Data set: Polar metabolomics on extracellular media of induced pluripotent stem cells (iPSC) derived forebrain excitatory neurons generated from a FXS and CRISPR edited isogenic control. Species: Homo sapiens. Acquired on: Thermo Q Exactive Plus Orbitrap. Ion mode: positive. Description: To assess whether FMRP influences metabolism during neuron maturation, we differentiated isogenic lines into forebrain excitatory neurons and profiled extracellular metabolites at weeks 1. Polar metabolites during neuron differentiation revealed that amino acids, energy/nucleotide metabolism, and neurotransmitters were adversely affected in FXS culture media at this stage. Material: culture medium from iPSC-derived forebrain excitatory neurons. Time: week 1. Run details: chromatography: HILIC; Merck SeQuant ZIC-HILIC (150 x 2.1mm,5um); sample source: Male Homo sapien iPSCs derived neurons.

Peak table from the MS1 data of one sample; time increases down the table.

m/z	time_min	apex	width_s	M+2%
220.040	10.66	4.5e4	44	-
225.123	10.66	2.2e4	12	-
198.124	10.66	2.0e4	16	-
198.008	10.66	2.0e4	15	-
224.134	10.66	1.9e4	13	-
123.055	10.69	4.3e5	45	-
217.950	10.69	4.1e4	39	-
345.127	10.69	3.8e4	19	-
156.070	10.69	3.6e4	20	-
162.076	10.69	1.6e4	10	-
203.150	10.71	2.3e5	18	-
186.944	10.71	1.2e5	55	-
124.112	10.71	3.1e4	53	-
341.983	10.71	2.9e4	13	-
83.061	10.73	3.2e5	10	-
212.085	10.73	3.8e4	15	-
207.107	10.73	3.5e4	128	-
232.040	10.73	2.6e4	28	-
136.112	10.73	2.5e4	15	-
291.069	10.73	2.2e4	9	-
137.107	10.73	2.2e4	7	-
124.041	10.76	1.8e5	36	-
186.912	10.76	2.8e4	10	-
232.169	10.76	2.7e4	35	-
179.093	10.76	2.0e4	9	-
142.948	10.78	6.6e4	42	-
300.969	10.78	6.5e4	15	-
216.066	10.78	3.4e4	22	-
148.087	10.78	3.4e4	130	-
164.107	10.78	2.2e4	12	-
100.112	10.81	3.3e5	13	-
173.129	10.81	2.8e4	103	-
242.175	10.81	2.1e4	26	-
83.061	10.83	3.1e5	57	-
204.066	10.83	2.4e4	9	-
156.150	10.83	2.3e4	23	-
164.082	10.83	1.9e4	16	-
223.945	10.86	6.5e4	10	-
239.922	10.86	5.5e4	7	-
204.913	10.86	3.8e4	6	-
180.138	10.86	2.8e4	18	-
222.911	10.86	2.8e4	7	-
104.037	10.86	2.8e4	38	-
240.108	10.86	2.1e4	10	-
220.170	10.86	1.8e4	13	-
224.979	10.88	1.4e5	9	-
240.957	10.88	8.4e4	9	-
140.068	10.88	6.2e4	18	-
173.165	10.88	3.2e4	42	-
181.097	10.88	3.0e4	35	-
429.279	10.88	2.5e4	13	-
199.930	10.88	2.1e4	6	-
324.217	10.88	2.1e4	13	-
107.050	10.88	1.9e4	10	-
215.094	10.90	4.2e4	34	-
354.026	10.90	3.5e4	22	-
122.060	10.90	2.6e4	13	-
118.069	10.90	2.5e4	19	-
167.082	10.90	2.2e4	41	-
195.113	10.90	2.1e4	12	-
154.061	10.90	1.9e4	10	-
257.006	10.93	7.2e4	26	-
278.987	10.93	5.3e4	31	-
322.946	10.93	4.2e4	19	-
233.124	10.93	4.2e4	50	-
188.130	10.93	3.3e4	19	-
105.074	10.93	2.6e4	48	-
190.134	10.93	2.5e4	19	-
120.093	10.93	2.3e4	16	-
218.975	10.95	1.5e5	25	-
297.897	10.95	8.9e4	20	-
221.008	10.95	6.8e4	23	-
281.920	10.95	6.0e4	20	-
376.820	10.95	3.4e4	16	-
268.104	10.95	2.7e4	37	-
202.997	10.98	2.1e5	25	-
292.942	10.98	1.2e5	18	-
244.024	10.98	1.0e5	25	-
118.082	10.98	9.1e4	60	-
236.985	10.98	5.0e4	23	-
382.837	10.98	4.8e4	19	-
214.082	10.98	4.2e4	15	-
417.846	10.98	3.9e4	18	-
118.073	10.98	3.6e4	9	-
204.995	10.98	3.1e4	23	-
113.035	10.98	3.0e4	19	-
105.070	10.98	2.3e4	41	-
166.134	10.98	2.3e4	19	-
198.087	10.98	2.2e4	15	-
196.133	10.98	2.0e4	16	-
111.058	10.98	1.8e4	12	-
226.108	10.98	1.8e4	7	-
142.939	11.00	3.1e5	23	-
260.001	11.00	1.1e5	25	-
183.965	11.00	8.2e4	22	-
465.926	11.00	5.4e4	10	-
212.087	11.00	4.2e4	12	-
371.865	11.00	3.5e4	15	-
257.932	11.00	3.4e4	12	-
150.091	11.00	2.9e4	38	-
